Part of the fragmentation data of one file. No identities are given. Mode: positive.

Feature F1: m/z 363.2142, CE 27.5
over 50%: 363.2138. up to 15%: 67.0548 / 69.0702 / 81.0704 / 88.0761 / 93.0702 / 95.0862 / 137.0597 / 152.8177 / 163.0751 / 174.8635 / 177.0902 / 345.2426.

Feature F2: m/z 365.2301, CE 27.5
over 50%: 365.2306. up to 15%: 60.0445 / 76.0426 / 258.7648.

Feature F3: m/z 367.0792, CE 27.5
over 50%: 367.0798. up to 15%: 62.2780 / 70.6234 / 81.2110 / 89.5813 / 103.6120 / 107.2495 / 116.3133 / 116.7737 / 185.0203 / 212.6494 / 276.0833.

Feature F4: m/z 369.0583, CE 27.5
over 50%: 369.0629. 15 to 50%: 81.0707 / 135.1166 / 153.1276. up to 15%: 85.0290 / 107.0857 / 127.0755 / 154.9587 / 173.0810 / 226.2685 / 327.0630 / 327.2525 / 366.9114.

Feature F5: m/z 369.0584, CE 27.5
over 50%: 196.8780 / 212.8528 / 235.0570 / 369.0621. 15 to 50%: 59.9049 / 84.8963 / 130.0860 / 189.0770 / 205.0188.

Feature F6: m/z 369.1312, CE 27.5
over 50%: 369.1263. up to 15%: 67.0548 / 69.0707 / 79.0546 / 81.0342 / 81.0706 / 85.0291 / 93.0703 / 95.0859 / 97.0290 / 107.0857 / 109.1013 / 135.1171 / 137.0599 / 153.1272 / 154.1315 / 189.0899 / 189.1279 / 203.0527 / 207.1381 / 228.0671 / 335.7969.

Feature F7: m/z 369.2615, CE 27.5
over 50%: 369.2611. 15 to 50%: 62.9826. up to 15%: 60.0815 / 119.0859 / 149.9685.

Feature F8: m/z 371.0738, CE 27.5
over 50%: 371.0737. up to 15%: 70.0658 / 80.8743 / 85.0292 / 127.0391 / 129.1494 / 130.1548 / 190.9268 / 277.0777 / 315.8596 / 356.9308.

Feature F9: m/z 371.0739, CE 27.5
over 50%: 371.0738. up to 15%: 71.0946 / 83.8780 / 88.8674.

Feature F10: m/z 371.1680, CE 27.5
over 50%: 371.1676. up to 15%: 69.2314 / 209.1147.

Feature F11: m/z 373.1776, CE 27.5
over 50%: 373.1775. 15 to 50%: 343.0816. up to 15%: 72.0451 / 79.0549 / 87.0450 / 115.9547 / 173.0343 / 218.0707 / 225.2572 / 304.2398.

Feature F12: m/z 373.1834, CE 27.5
over 50%: 373.1833. up to 15%: 70.0659 / 137.0598 / 177.0554 / 195.0654.

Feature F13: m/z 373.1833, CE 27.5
over 50%: 373.1832. up to 15%: 69.6227 / 203.0525.

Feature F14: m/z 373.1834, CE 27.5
over 50%: 373.1832. up to 15%: 69.9767 / 85.0290 / 93.0706 / 137.0594 / 211.1691 / 355.1720.

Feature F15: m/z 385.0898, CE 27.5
over 50%: 385.0899. up to 15%: 50.0526 / 60.0878 / 67.0335 / 89.8728 / 91.0660 / 98.9752 / 109.1012 / 139.0387 / 195.0690 / 203.0529 / 213.0791 / 223.1317 / 239.0580 / 299.0800 / 317.0917 / 323.0871.

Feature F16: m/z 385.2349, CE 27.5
over 50%: 385.2349. 15 to 50%: 105.0705. up to 15%: 65.0011 / 69.0708 / 77.0906 / 106.0736 / 120.0044 / 122.0972 / 123.1000 / 163.8103 / 275.1385.

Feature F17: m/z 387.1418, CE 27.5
over 50%: 387.1389. up to 15%: 85.0286 / 101.9609 / 113.0278 / 167.0705 / 288.3044 / 324.6582.

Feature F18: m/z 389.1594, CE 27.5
over 50%: 153.0548 / 181.0499 / 219.1014 / 327.1233 / 359.1482. 15 to 50%: 55.0187 / 65.0394 / 69.0706 / 111.0445 / 123.0443 / 125.0598 / 137.0599 / 167.0704 / 175.0756 / 177.0547 / 189.0909 / 209.0805 / 253.0860 / 277.0850 / 339.1239 / 371.1483 / 389.1560.

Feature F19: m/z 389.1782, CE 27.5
over 50%: 389.1780. up to 15%: 85.0293 / 105.0709 / 133.0645 / 161.0597 / 193.0857 / 209.0831 / 227.1249.

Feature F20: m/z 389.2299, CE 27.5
over 50%: 389.2298. up to 15%: 56.9656 / 88.0401 / 140.1716 / 255.0900 / 267.0908 / 269.1061 / 285.1007 / 302.3032 / 331.1571 / 349.1695 / 367.1787.

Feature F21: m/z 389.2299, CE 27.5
over 50%: 389.2297. up to 15%: 89.0603 / 121.0651 / 349.1694 / 372.2479.

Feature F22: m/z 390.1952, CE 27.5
over 50%: 349.1685. 15 to 50%: 56.9657 / 213.0797 / 229.0748 / 231.0904 / 243.0905 / 247.0851 / 367.1791. up to 15%: 185.0481 / 199.0643 / 201.0800 / 211.0641 / 217.0753 / 225.0794 / 252.0901 / 261.1014 / 297.1374 / 331.1585 / 350.1734 / 390.1955.

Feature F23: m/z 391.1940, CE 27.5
over 50%: 391.1938. up to 15%: 85.0292 / 144.0477 / 149.0236 / 167.0706 / 195.0658 / 213.0752 / 351.0697 / 373.1829.

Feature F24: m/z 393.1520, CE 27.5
over 50%: 393.1516. up to 15%: 69.0706 / 203.0524.

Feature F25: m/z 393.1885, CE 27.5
over 50%: 393.1880. up to 15%: 55.0188 / 55.0551 / 69.0342 / 69.0706 / 71.0500 / 81.0707 / 85.0292 / 91.0550 / 93.0703 / 95.0861 / 105.0184 / 107.0862 / 139.1120 / 162.1279 / 163.1314 / 179.1212 / 264.1957 / 278.1750 / 279.1442 / 279.1780 / 295.2104.

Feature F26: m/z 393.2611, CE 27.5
over 50%: 393.2607. up to 15%: 54.0308 / 57.0707 / 67.0547 / 81.0703 / 91.0547 / 95.0865 / 137.0595 / 155.0105 / 170.9852 / 376.2596.

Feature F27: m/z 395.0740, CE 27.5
over 50%: 98.9758 / 327.0749 / 395.0734. 15 to 50%: 110.9757 / 219.0174 / 237.0281 / 309.0648. up to 15%: 56.9655 / 116.9862 / 128.9865 / 143.0017 / 158.9959 / 196.7690 / 207.0334 / 351.0790 / 369.0844.

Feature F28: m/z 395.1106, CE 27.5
over 50%: 395.1097. 15 to 50%: 56.9656 / 115.0070 / 265.1114 / 267.0902 / 285.0997. up to 15%: 74.0841 / 101.0137 / 133.0172 / 182.8995 / 233.2718 / 309.1010 / 327.1122 / 351.2614.

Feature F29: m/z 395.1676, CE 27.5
over 50%: 395.1663. up to 15%: 185.0417.

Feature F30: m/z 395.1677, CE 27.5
over 50%: 395.1674. up to 15%: 215.1435 / 233.1547.

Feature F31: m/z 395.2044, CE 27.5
over 50%: 395.2042. up to 15%: 215.1432.

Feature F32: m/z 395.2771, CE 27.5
over 50%: 395.2770. up to 15%: 50.0256 / 69.0709 / 123.0443 / 123.9652 / 139.0387 / 167.9836 / 187.1292 / 197.0154 / 336.2636.

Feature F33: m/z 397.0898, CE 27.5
over 50%: 397.0896. up to 15%: 70.8809 / 81.9833 / 248.9724 / 276.9996 / 311.0645 / 347.0013.

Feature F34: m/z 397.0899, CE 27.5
over 50%: 397.0891. up to 15%: 53.0651 / 84.0372 / 85.0291 / 97.0292 / 135.0810 / 153.9657 / 192.2095 / 204.9681 / 258.1685 / 274.1194.

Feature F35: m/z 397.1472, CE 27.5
over 50%: 397.1468. up to 15%: 55.0550 / 84.0455 / 100.1125 / 114.0554 / 147.0441 / 210.1854 / 217.1438 / 291.0578.

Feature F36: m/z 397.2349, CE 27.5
over 50%: 397.2350. up to 15%: 69.1872.

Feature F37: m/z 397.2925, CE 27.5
over 50%: 397.2923. up to 15%: 220.1564 / 355.2460.

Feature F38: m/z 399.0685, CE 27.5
over 50%: 399.0700. 15 to 50%: 265.9164 / 291.0768.

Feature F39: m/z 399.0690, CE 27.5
over 50%: 98.9759 / 399.0677. 15 to 50%: 181.0691.

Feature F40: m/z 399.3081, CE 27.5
over 50%: 399.3078. 15 to 50%: 371.1913. up to 15%: 57.0707 / 72.0451 / 88.0221 / 137.0596 / 185.0304 / 201.0247 / 212.0161 / 213.0245 / 230.0268 / 231.0343 / 317.1613 / 344.1678 / 353.1808 / 372.1921 / 376.1975 / 394.2061.

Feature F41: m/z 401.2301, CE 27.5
over 50%: 401.2297. up to 15%: 55.0550 / 70.0658 / 72.0269 / 83.0862 / 88.0763 / 132.1021 / 135.1756 / 137.0599 / 150.1129 / 156.2013 / 163.0759 / 177.0906 / 189.0908 / 191.1065.

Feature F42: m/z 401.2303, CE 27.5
over 50%: 401.2298. up to 15%: 55.0552 / 80.9484 / 126.0317 / 131.1564 / 334.0836.

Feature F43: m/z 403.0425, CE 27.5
over 50%: 282.9998 / 301.0103 / 398.9781. 15 to 50%: 98.9758 / 258.9997 / 261.0306 / 277.0099 / 380.9670. up to 15%: 116.9862 / 134.9967 / 177.0094 / 219.0200 / 240.9881 / 243.0203 / 260.9978 / 262.0316 / 279.0067 / 284.9988 / 303.0083 / 305.0058 / 344.9458 / 385.0374.

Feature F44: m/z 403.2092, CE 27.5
over 50%: 403.2089. up to 15%: 56.0636 / 70.0241 / 70.0275 / 83.1166 / 111.0078 / 129.0182 / 176.1432 / 250.0717 / 275.1046 / 299.2395 / 355.1324.

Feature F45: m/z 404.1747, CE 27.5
over 50%: 98.9758 / 116.9862 / 137.0598 / 235.0276 / 253.0384 / 404.1745. 15 to 50%: 56.9657 / 134.9966 / 226.1113. up to 15%: 122.0365 / 140.0019 / 244.1216 / 254.0428 / 268.1223 / 276.0545 / 344.1538.

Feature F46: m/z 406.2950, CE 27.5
over 50%: 406.2922. 15 to 50%: 57.0709 / 66.9969 / 69.0707 / 89.0602 / 123.0441 / 149.9530 / 151.0758 / 163.1327 / 367.7249.

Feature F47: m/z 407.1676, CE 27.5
over 50%: 407.1673. up to 15%: 69.3302 / 185.0422 / 245.1154.

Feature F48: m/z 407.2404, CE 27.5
over 50%: 407.2403. up to 15%: 57.0707 / 70.0659 / 88.0763 / 256.2631 / 257.2665 / 295.1525 / 300.2903 / 301.2932 / 309.1662 / 344.3179 / 345.3185.

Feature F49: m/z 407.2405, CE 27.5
over 50%: 407.2402. up to 15%: 95.0859 / 109.0505 / 141.9043 / 164.9083 / 362.3026 / 374.2651 / 390.2596.

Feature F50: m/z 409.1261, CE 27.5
over 50%: 409.1254. up to 15%: 69.4116 / 69.4157 / 90.6768 / 92.9139 / 118.2622 / 246.5918.

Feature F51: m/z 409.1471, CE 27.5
over 50%: 409.1466. up to 15%: 123.0447 / 151.0392 / 153.0179 / 203.0521 / 229.1224 / 257.0444.

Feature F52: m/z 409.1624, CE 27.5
over 50%: 409.1609. up to 15%: 56.9655 / 66.9465 / 98.9758 / 107.0495 / 116.9859 / 121.0287 / 137.0592 / 219.0167 / 229.0856 / 230.0890 / 237.0280 / 257.0456 / 260.2477 / 265.1104 / 307.1202 / 334.7505.

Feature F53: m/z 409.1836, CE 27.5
over 50%: 409.1834. up to 15%: 69.0342 / 85.0290 / 106.0292 / 109.0285 / 109.1015 / 110.0325 / 124.0395 / 125.0431 / 125.0966 / 147.0446 / 211.1688 / 229.1813 / 247.1299 / 251.0750 / 269.0848 / 313.0800.

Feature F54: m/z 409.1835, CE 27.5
over 50%: 409.1835. up to 15%: 250.1160.

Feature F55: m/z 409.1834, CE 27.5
over 50%: 409.1831. up to 15%: 69.5992 / 247.1305.

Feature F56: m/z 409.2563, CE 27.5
over 50%: 409.2561. up to 15%: 80.9481 / 86.0054 / 107.1042 / 180.1304 / 238.8287.

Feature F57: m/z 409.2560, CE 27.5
over 50%: 409.2558. up to 15%: 67.9200 / 69.9300 / 171.2114 / 223.8246 / 343.0472.

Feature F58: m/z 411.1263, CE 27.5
over 50%: 411.1260. up to 15%: 249.0737.

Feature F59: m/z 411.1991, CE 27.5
over 50%: 411.1989.

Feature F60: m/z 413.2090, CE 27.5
over 50%: 413.2087. up to 15%: 57.0707 / 71.0862 / 81.0708 / 83.8728 / 95.0857 / 109.1019 / 156.1745 / 217.7887 / 378.1064.

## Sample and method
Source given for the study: Ardisia japonica
Mass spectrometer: Q Exactive
Study: Reference metabolome of Ardisia japonica, several tissues, redundant spectra removed
